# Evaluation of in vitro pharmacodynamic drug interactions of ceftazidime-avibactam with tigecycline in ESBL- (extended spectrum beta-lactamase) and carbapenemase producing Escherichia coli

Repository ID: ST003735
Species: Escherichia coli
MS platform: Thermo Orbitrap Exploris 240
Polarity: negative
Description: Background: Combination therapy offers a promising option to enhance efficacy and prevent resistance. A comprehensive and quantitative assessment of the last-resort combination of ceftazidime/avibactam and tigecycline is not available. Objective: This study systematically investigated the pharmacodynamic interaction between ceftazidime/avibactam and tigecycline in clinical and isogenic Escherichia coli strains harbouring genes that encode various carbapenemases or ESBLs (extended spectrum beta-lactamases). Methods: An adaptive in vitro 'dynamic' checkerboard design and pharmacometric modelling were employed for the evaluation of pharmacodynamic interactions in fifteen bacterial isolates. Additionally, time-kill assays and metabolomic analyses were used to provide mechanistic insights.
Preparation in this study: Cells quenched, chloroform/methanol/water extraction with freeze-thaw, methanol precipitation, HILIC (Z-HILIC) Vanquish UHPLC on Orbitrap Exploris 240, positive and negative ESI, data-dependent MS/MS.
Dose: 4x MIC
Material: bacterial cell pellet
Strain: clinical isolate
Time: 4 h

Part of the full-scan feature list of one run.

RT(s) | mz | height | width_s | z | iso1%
486 | 356.942 | 9.0e4 | 6 | - | -
487 | 548.899 | 1.8e6 | 5 | 1 | 13
487 | 646.876 | 7.7e5 | 5 | 1 | 16
487 | 434.949 | 5.9e5 | 7 | 1 | 13
487 | 534.883 | 3.1e5 | 6 | 1 | 13
487 | 532.925 | 2.8e5 | 7 | 1 | 23
487 | 238.994 | 2.8e5 | 9 | 1 | 11
487 | 744.853 | 2.7e5 | 5 | 1 | 19
487 | 454.918 | 1.7e5 | 4 | - | -
487 | 180.088 | 1.6e5 | 14 | - | -
487 | 630.902 | 1.5e5 | 6 | - | -
487 | 510.934 | 1.1e5 | 8 | 1 | 23
487 | 842.829 | 8.9e4 | 4 | - | -
487 | 453.897 | 8.0e4 | 6 | - | -
487 | 722.806 | 7.3e4 | 6 | - | -
488 | 336.971 | 5.9e5 | 9 | - | -
488 | 396.980 | 2.5e5 | 9 | 1 | 15
488 | 632.860 | 1.8e5 | 6 | - | -
488 | 420.933 | 9.2e4 | 9 | - | -
488 | 634.858 | 7.7e4 | 6 | - | -
489 | 338.969 | 9.7e4 | 7 | - | -
490 | 61.018 | 2.0e6 | 4 | - | -
490 | 117.019 | 4.7e5 | 15 | - | -
490 | 266.079 | 7.9e4 | 8 | - | -
491 | 127.001 | 2.8e5 | 12 | - | -
491 | 61.988 | 1.1e6 | 6 | - | -
491 | 221.031 | 5.0e5 | 5 | 1 | 8
491 | 235.974 | 2.7e5 | 51 | - | -
491 | 212.115 | 1.7e5 | 4 | - | -
491 | 85.030 | 9.1e4 | 8 | - | -
491 | 221.155 | 7.6e4 | 12 | - | -
492 | 61.018 | 1.8e6 | 2 | - | -
492 | 352.214 | 1.5e5 | 8 | 1 | 26
492 | 179.038 | 1.5e5 | 7 | 1 | 6
493 | 61.018 | 1.9e6 | 3 | - | -
493 | 61.988 | 1.4e6 | 2 | - | -
494 | 89.024 | 7.5e5 | 8 | - | -
495 | 231.036 | 7.5e4 | 14 | - | -
495 | 61.988 | 1.8e6 | 2 | - | -
495 | 132.868 | 3.4e5 | 7 | - | -
495 | 134.047 | 1.1e5 | 50 | - | -
495 | 202.029 | 1.0e5 | 52 | - | -
496 | 61.018 | 1.8e6 | 2 | - | -
496 | 61.018 | 1.8e6 | 2 | - | -
496 | 73.030 | 2.7e5 | 4 | - | -
497 | 128.036 | 2.6e5 | 3 | - | -
497 | 143.992 | 1.3e5 | 9 | - | -
497 | 105.990 | 6.9e4 | 38 | - | -
498 | 83.025 | 5.8e5 | 21 | 1 | 3
498 | 187.010 | 7.1e4 | 43 | - | -
498 | 201.026 | 1.8e6 | 34 | 1 | 11
498 | 215.068 | 7.7e4 | 5 | - | -
500 | 162.940 | 4.4e5 | 2 | - | -
500 | 136.863 | 8.6e4 | 8 | - | -
500 | 73.030 | 2.8e5 | 3 | - | -
501 | 60.018 | 8.2e4 | 6 | - | -
501 | 61.018 | 1.9e6 | 3 | - | -
501 | 203.023 | 2.3e5 | 51 | - | -
502 | 146.966 | 1.4e6 | 5 | - | -
502 | 128.036 | 2.6e5 | 5 | - | -
502 | 218.007 | 8.6e4 | 42 | - | -
503 | 61.018 | 1.8e6 | 3 | - | -
503 | 132.868 | 3.9e5 | 9 | - | -
503 | 73.030 | 3.0e5 | 5 | - | -
503 | 136.863 | 1.1e5 | 4 | - | -
505 | 134.865 | 2.1e5 | 20 | - | -
506 | 132.868 | 3.9e5 | 4 | - | -
506 | 180.924 | 9.4e4 | 20 | - | -
506 | 215.033 | 7.2e4 | 32 | - | -
507 | 179.038 | 8.0e4 | 5 | - | -
508 | 112.986 | 1.4e5 | 31 | - | -
508 | 241.060 | 1.2e5 | 5 | 1 | 12
508 | 86.000 | 1.0e5 | 37 | - | -
508 | 250.982 | 7.5e4 | 26 | - | -
509 | 146.966 | 1.5e6 | 8 | - | -
509 | 136.863 | 9.7e4 | 15 | - | -
510 | 73.030 | 2.9e5 | 13 | - | -
511 | 61.018 | 1.8e6 | 7 | - | -
511 | 128.036 | 2.3e5 | 21 | - | -
512 | 170.834 | 4.4e5 | 4 | - | -
512 | 179.038 | 8.3e4 | 4 | - | -
512 | 119.947 | 1.4e5 | 19 | - | -
513 | 146.966 | 1.4e6 | 3 | - | -
515 | 132.868 | 3.8e5 | 3 | - | -
516 | 215.068 | 1.4e5 | 4 | 1 | 10
517 | 137.105 | 2.5e5 | 6 | - | -
517 | 73.030 | 3.4e5 | 8 | - | -
517 | 179.038 | 8.7e4 | 6 | 1 | 11
518 | 168.837 | 6.8e5 | 7 | - | -
518 | 89.025 | 5.7e5 | 5 | - | -
518 | 265.094 | 7.2e4 | 6 | - | -
519 | 170.833 | 1.1e6 | 8 | 1 | 6
519 | 176.826 | 7.9e4 | 4 | - | -
520 | 134.895 | 3.0e5 | 3 | - | -
520 | 155.002 | 2.5e5 | 31 | - | -
521 | 174.829 | 2.4e5 | 14 | - | -
521 | 172.832 | 1.5e5 | 14 | - | -
521 | 134.866 | 1.2e5 | 14 | - | -
522 | 123.902 | 1.5e5 | 34 | - | -
522 | 89.025 | 5.5e5 | 6 | - | -
522 | 132.868 | 4.0e5 | 8 | - | -
522 | 170.092 | 3.0e5 | 4 | - | -
522 | 137.105 | 2.6e5 | 11 | - | -
522 | 229.083 | 6.9e4 | 6 | - | -
523 | 136.863 | 1.1e5 | 8 | - | -
523 | 208.935 | 1.3e5 | 21 | - | -
523 | 174.827 | 1.1e5 | 14 | 1 | 20
524 | 170.834 | 1.3e6 | 6 | 1 | 5
524 | 168.837 | 8.1e5 | 6 | - | -
524 | 197.852 | 8.1e4 | 14 | - | -
525 | 156.991 | 1.6e6 | 3 | - | -
525 | 146.966 | 1.4e6 | 6 | - | -
525 | 134.895 | 4.9e5 | 6 | - | -
525 | 155.002 | 2.7e5 | 9 | - | -
525 | 136.892 | 1.5e5 | 9 | - | -
525 | 116.929 | 9.3e4 | 16 | - | -
525 | 195.855 | 7.0e4 | 14 | - | -
526 | 194.906 | 8.9e4 | 11 | - | -
526 | 121.030 | 8.1e4 | 52 | - | -
527 | 156.991 | 1.5e6 | 3 | - | -
527 | 123.902 | 1.3e5 | 3 | - | -
527 | 165.020 | 1.3e5 | 4 | - | -
527 | 265.094 | 1.2e5 | 5 | - | -
528 | 89.025 | 5.6e5 | 4 | - | -
528 | 119.947 | 2.3e5 | 11 | - | -
528 | 121.944 | 8.1e4 | 25 | - | -
528 | 244.055 | 2.1e5 | 3 | - | -
529 | 265.075 | 1.6e6 | 2 | 1 | 8
529 | 221.031 | 6.8e5 | 2 | - | -
529 | 159.078 | 6.8e5 | 4 | - | -
529 | 299.006 | 1.8e5 | 3 | - | -
529 | 85.030 | 1.1e5 | 3 | - | -
530 | 320.997 | 4.0e5 | 7 | - | -
530 | 241.081 | 3.7e5 | 4 | - | -
530 | 345.016 | 1.7e5 | 2 | - | -
530 | 323.084 | 1.4e5 | 2 | - | -
530 | 61.226 | 1.2e6 | 2 | - | -
530 | 196.994 | 2.9e5 | 7 | - | -
530 | 463.013 | 2.5e5 | 16 | - | -
531 | 280.979 | 8.7e5 | 10 | - | -
531 | 141.008 | 3.8e5 | 8 | - | -
531 | 172.958 | 3.2e5 | 14 | - | -
531 | 574.994 | 1.8e5 | 2 | - | -
532 | 362.982 | 1.5e6 | 11 | 1 | 9
532 | 140.994 | 1.4e6 | 3 | - | -
532 | 141.039 | 1.1e6 | 3 | - | -
532 | 141.011 | 6.9e5 | 9 | - | -
532 | 118.970 | 6.8e5 | 13 | - | -
532 | 690.993 | 4.9e5 | 5 | - | -
532 | 850.023 | 4.0e5 | 5 | - | -
532 | 358.995 | 3.0e5 | 6 | - | -
532 | 387.040 | 1.3e6 | 12 | - | -
532 | 387.009 | 1.3e6 | 4 | - | -
532 | 444.985 | 1.2e6 | 10 | - | -
532 | 305.033 | 8.1e5 | 14 | - | -
532 | 61.988 | 7.1e5 | 3 | - | -
532 | 872.036 | 6.0e5 | 7 | - | -
532 | 305.038 | 5.8e5 | 12 | - | -
532 | 76.256 | 3.8e5 | 4 | - | -
532 | 757.042 | 3.6e5 | 9 | - | -
532 | 117.258 | 2.7e5 | 7 | - | -
532 | 772.997 | 2.3e5 | 7 | - | -
532 | 198.976 | 2.2e5 | 10 | - | -
532 | 731.012 | 2.2e5 | 5 | - | -
532 | 528.985 | 2.1e5 | 16 | - | -
532 | 171.028 | 1.7e5 | 4 | - | -
532 | 509.021 | 1.7e5 | 4 | - | -
533 | 838.544 | 1.6e6 | 7 | - | -
533 | 70.338 | 1.4e6 | 10 | - | -
533 | 526.988 | 8.5e5 | 12 | - | -
533 | 608.991 | 7.3e5 | 10 | - | -
533 | 446.982 | 5.5e5 | 5 | - | -
533 | 96.758 | 4.4e5 | 4 | - | -
533 | 749.032 | 2.6e5 | 8 | - | -
533 | 448.037 | 2.4e5 | 6 | - | -
533 | 82.003 | 1.4e5 | 6 | - | -
533 | 209.005 | 2.2e6 | 13 | 1 | 9
533 | 756.040 | 1.4e6 | 7 | 2 | 67
533 | 783.025 | 7.2e5 | 11 | 1 | 29
533 | 790.034 | 4.4e5 | 6 | - | -
533 | 137.759 | 2.4e5 | 3 | - | -
533 | 158.939 | 2.3e5 | 14 | - | -
534 | 831.035 | 6.6e5 | 9 | - | -
534 | 865.028 | 4.7e5 | 6 | - | -
534 | 76.256 | 4.0e5 | 5 | - | -
534 | 88.561 | 2.2e5 | 4 | - | -
535 | 879.546 | 1.2e6 | 8 | 2 | 123
535 | 551.060 | 6.3e5 | 11 | - | -
535 | 79.450 | 6.3e5 | 10 | - | -
535 | 283.029 | 5.7e5 | 11 | - | -
535 | 365.032 | 5.0e5 | 13 | - | -
535 | 440.999 | 2.5e5 | 7 | - | -
535 | 867.020 | 2.2e5 | 10 | - | -
535 | 469.051 | 9.1e5 | 4 | - | -
535 | 797.543 | 8.5e5 | 10 | - | -
535 | 282.976 | 2.5e5 | 14 | - | -
535 | 610.988 | 2.5e5 | 8 | - | -
535 | 550.857 | 2.2e5 | 8 | - | -
535 | 155.033 | 1.8e5 | 14 | - | -
536 | 447.035 | 6.1e5 | 21 | - | -
536 | 141.010 | 5.5e5 | 11 | - | -
536 | 387.128 | 4.4e5 | 3 | - | -
536 | 692.992 | 2.1e5 | 7 | - | -
536 | 223.065 | 2.0e5 | 12 | - | -
537 | 551.209 | 2.0e5 | 8 | - | -
537 | 223.013 | 4.6e5 | 12 | - | -
537 | 305.098 | 3.9e5 | 11 | - | -
537 | 656.996 | 3.0e5 | 19 | - | -
537 | 738.999 | 2.7e5 | 4 | - | -
538 | 76.257 | 3.6e5 | 5 | - | -
538 | 305.005 | 3.0e5 | 13 | - | -
538 | 831.537 | 2.5e5 | 11 | - | -
538 | 872.538 | 2.3e5 | 4 | - | -
538 | 308.031 | 2.3e5 | 7 | - | -
538 | 457.019 | 2.0e5 | 13 | - | -
538 | 140.994 | 1.5e6 | 8 | - | -
538 | 469.050 | 5.6e5 | 4 | - | -
538 | 137.105 | 2.9e5 | 46 | - | -
538 | 509.022 | 2.2e5 | 13 | - | -
538 | 809.021 | 2.2e5 | 4 | - | -
539 | 830.075 | 2.2e5 | 4 | - | -
539 | 252.047 | 1.7e5 | 4 | - | -
540 | 338.057 | 1.2e6 | 6 | - | -
540 | 141.039 | 8.9e5 | 8 | - | -
540 | 305.014 | 7.6e5 | 5 | - | -
540 | 416.053 | 6.2e5 | 6 | - | -
540 | 498.056 | 5.2e5 | 6 | - | -
540 | 748.071 | 4.2e5 | 5 | - | -
540 | 850.024 | 3.3e5 | 6 | - | -
540 | 580.059 | 3.2e5 | 7 | - | -
540 | 345.016 | 2.6e5 | 22 | - | -
540 | 539.022 | 2.5e5 | 3 | - | -
540 | 574.994 | 2.1e5 | 5 | - | -
540 | 492.991 | 2.0e5 | 11 | - | -
540 | 420.061 | 1.3e6 | 6 | - | -
540 | 502.063 | 1.3e6 | 6 | - | -
540 | 584.066 | 9.1e5 | 5 | - | -
540 | 170.044 | 8.7e5 | 7 | - | -
540 | 88.040 | 7.7e5 | 11 | - | -
540 | 256.054 | 6.1e5 | 6 | - | -
540 | 666.069 | 6.1e5 | 7 | - | -
540 | 141.061 | 2.8e5 | 13 | - | -
540 | 143.024 | 2.5e5 | 11 | - | -
540 | 568.010 | 1.6e5 | 6 | - | -
541 | 92.048 | 1.7e6 | 12 | - | -
541 | 334.050 | 4.5e5 | 6 | - | -
541 | 554.007 | 1.6e5 | 5 | - | -
541 | 390.001 | 4.0e5 | 22 | - | -
541 | 731.012 | 2.7e5 | 13 | - | -
542 | 485.003 | 7.6e5 | 14 | 1 | 16
542 | 427.019 | 2.7e5 | 9 | - | -
542 | 529.038 | 2.6e5 | 18 | - | -
543 | 403.001 | 7.3e5 | 18 | - | -
543 | 567.006 | 5.7e5 | 13 | - | -
543 | 649.009 | 4.2e5 | 11 | 1 | 22
543 | 196.995 | 3.8e5 | 9 | - | -
543 | 121.089 | 1.9e5 | 3 | - | -
543 | 410.988 | 1.2e5 | 11 | - | -
543 | 61.988 | 1.4e6 | 11 | - | -
543 | 143.992 | 1.0e6 | 7 | - | -
543 | 405.087 | 3.1e5 | 5 | - | -
543 | 143.024 | 1.2e5 | 8 | - | -
543 | 651.096 | 1.1e5 | 4 | - | -
544 | 141.022 | 1.4e6 | 4 | - | -
544 | 141.040 | 9.0e5 | 4 | - | -
544 | 141.024 | 3.3e5 | 4 | - | -
544 | 487.090 | 2.1e5 | 6 | - | -
544 | 472.004 | 1.9e5 | 12 | - | -
544 | 802.015 | 7.5e4 | 4 | - | -
545 | 241.081 | 1.1e6 | 5 | 1 | 8
545 | 159.078 | 9.7e5 | 6 | - | -
545 | 119.073 | 1.4e5 | 82 | - | -
545 | 821.003 | 1.3e5 | 8 | - | -
545 | 116.072 | 8.1e4 | 8 | - | -
545 | 634.994 | 7.6e4 | 8 | - | -
545 | 99.006 | 7.4e4 | 15 | - | -
545 | 323.084 | 3.1e5 | 5 | - | -
545 | 244.055 | 1.6e5 | 4 | - | -
545 | 738.999 | 1.5e5 | 6 | - | -
545 | 198.976 | 7.2e4 | 8 | - | -
546 | 569.093 | 1.4e5 | 5 | - | -
546 | 307.998 | 1.1e5 | 21 | - | -
546 | 263.013 | 1.0e5 | 9 | - | -
546 | 234.976 | 7.7e4 | 63 | - | -
546 | 238.994 | 7.6e4 | 6 | - | -
546 | 531.077 | 7.2e4 | 11 | - | -
546 | 61.018 | 2.1e6 | 3 | - | -
546 | 140.994 | 6.2e5 | 2 | - | -
546 | 141.038 | 3.9e5 | 4 | - | -
546 | 533.083 | 1.3e5 | 7 | - | -
546 | 304.131 | 1.3e5 | 4 | - | -
546 | 101.025 | 7.9e4 | 7 | - | -
546 | 363.986 | 7.2e4 | 6 | - | -
547 | 141.042 | 3.4e5 | 3 | - | -
547 | 297.244 | 7.8e4 | 37 | - | -
548 | 696.086 | 2.9e5 | 9 | - | -
548 | 282.252 | 1.2e5 | 44 | - | -
548 | 207.042 | 1.9e6 | 11 | - | -
548 | 267.118 | 1.6e6 | 6 | - | -
548 | 368.074 | 1.4e6 | 9 | 1 | 8
548 | 450.077 | 1.3e6 | 9 | 1 | 11
548 | 532.080 | 9.0e5 | 8 | - | -
548 | 263.105 | 6.0e5 | 6 | - | -
548 | 614.083 | 4.7e5 | 8 | 1 | 18
548 | 140.995 | 3.9e5 | 4 | - | -
548 | 203.029 | 3.8e5 | 11 | - | -
548 | 364.061 | 2.5e5 | 9 | - | -
548 | 266.115 | 2.2e5 | 6 | - | -
548 | 282.057 | 2.0e5 | 9 | - | -
548 | 381.010 | 1.9e5 | 20 | - | -
548 | 778.089 | 1.6e5 | 8 | - | -
548 | 528.066 | 1.6e5 | 10 | - | -
548 | 354.059 | 1.4e5 | 14 | - | -
548 | 610.070 | 1.3e5 | 7 | - | -
548 | 367.071 | 1.2e5 | 8 | - | -
548 | 600.067 | 1.2e5 | 8 | - | -
549 | 200.054 | 1.1e6 | 10 | 1 | 8
549 | 286.071 | 1.1e6 | 9 | - | -
549 | 118.051 | 7.2e5 | 6 | - | -
549 | 203.064 | 4.1e5 | 10 | - | -
549 | 190.052 | 3.0e5 | 11 | - | -
549 | 436.062 | 1.8e5 | 8 | - | -
549 | 518.064 | 1.4e5 | 11 | - | -
549 | 206.039 | 1.4e5 | 8 | - | -
549 | 449.074 | 1.2e5 | 9 | - | -
549 | 513.127 | 1.1e5 | 6 | - | -
549 | 285.067 | 9.4e4 | 6 | - | -
549 | 206.072 | 8.6e4 | 6 | - | -
549 | 548.054 | 6.8e4 | 5 | - | -
550 | 446.064 | 2.6e5 | 9 | - | -
550 | 170.092 | 1.7e5 | 199 | - | -
550 | 431.125 | 1.2e5 | 4 | - | -
550 | 349.122 | 7.5e4 | 6 | - | -
550 | 186.039 | 6.9e4 | 8 | - | -
550 | 205.071 | 1.2e5 | 8 | - | -
551 | 180.023 | 1.4e5 | 11 | - | -
551 | 130.088 | 8.0e4 | 11 | - | -
552 | 76.032 | 2.8e5 | 13 | - | -
552 | 355.166 | 9.7e4 | 6 | - | -
552 | 61.988 | 1.7e6 | 5 | - | -
552 | 118.051 | 6.8e5 | 6 | - | -
552 | 121.061 | 2.8e5 | 11 | - | -
552 | 266.075 | 1.2e5 | 11 | - | -
552 | 232.094 | 9.2e4 | 8 | - | -
552 | 115.040 | 6.8e4 | 9 | - | -
553 | 141.041 | 3.5e5 | 5 | - | -
553 | 124.052 | 9.9e4 | 7 | - | -
553 | 235.122 | 8.2e4 | 16 | - | -
554 | 119.017 | 5.7e5 | 17 | - | -
554 | 299.006 | 2.0e5 | 45 | - | -
554 | 448.150 | 8.3e4 | 7 | - | -
554 | 605.004 | 7.3e4 | 14 | - | -
555 | 352.214 | 2.0e5 | 23 | - | -
555 | 688.492 | 1.4e5 | 8 | 1 | 36
555 | 202.027 | 1.1e5 | 131 | - | -
555 | 265.075 | 2.2e6 | 19 | 1 | 9
555 | 367.089 | 1.8e5 | 8 | 1 | 11
555 | 221.155 | 9.6e4 | 24 | - | -
556 | 258.183 | 2.2e5 | 6 | 1 | 24
556 | 222.034 | 1.2e5 | 13 | - | -
556 | 167.033 | 7.0e4 | 12 | - | -
557 | 61.988 | 2.0e6 | 5 | - | -
557 | 116.973 | 3.7e5 | 17 | - | -
557 | 303.034 | 1.2e5 | 12 | - | -
557 | 253.145 | 8.6e4 | 16 | - | -
557 | 251.059 | 7.1e4 | 8 | - | -
557 | 85.030 | 3.0e5 | 9 | - | -
557 | 307.068 | 2.6e5 | 9 | - | -
557 | 223.027 | 1.8e5 | 15 | - | -
557 | 134.047 | 1.4e5 | 113 | - | -
558 | 179.038 | 4.2e5 | 41 | - | -
558 | 222.030 | 2.1e5 | 13 | 1 | 14
558 | 61.988 | 2.0e6 | 3 | - | -
558 | 156.991 | 7.6e5 | 24 | - | -
558 | 73.030 | 3.7e5 | 25 | 1 | 5
558 | 493.085 | 8.8e4 | 5 | 1 | 23
559 | 440.999 | 1.4e5 | 9 | - | -
559 | 269.212 | 1.3e5 | 205 | 1 | 19
560 | 61.018 | 2.1e6 | 6 | - | -
560 | 146.966 | 7.4e5 | 7 | - | -
560 | 323.045 | 2.6e5 | 12 | - | -
560 | 114.056 | 8.1e4 | 97 | - | -
561 | 425.059 | 7.8e4 | 9 | - | -
562 | 61.988 | 2.2e6 | 3 | - | -
562 | 142.021 | 2.0e6 | 4 | - | -
562 | 85.030 | 1.8e5 | 3 | - | -
562 | 203.023 | 1.3e5 | 45 | - | -
562 | 112.986 | 1.1e5 | 26 | - | -
563 | 235.974 | 1.3e5 | 148 | - | -
563 | 91.030 | 6.9e4 | 14 | - | -
563 | 146.966 | 1.4e6 | 4 | - | -
563 | 86.000 | 8.9e4 | 138 | - | -
565 | 61.018 | 2.2e6 | 2 | - | -
565 | 111.020 | 9.9e4 | 543 | - | -
566 | 61.018 | 2.0e6 | 3 | - | -
566 | 140.995 | 1.6e5 | 8 | - | -
567 | 83.025 | 4.7e5 | 17 | - | -
568 | 73.030 | 3.6e5 | 5 | - | -
568 | 141.040 | 1.7e5 | 3 | - | -
568 | 202.029 | 7.2e4 | 117 | - | -
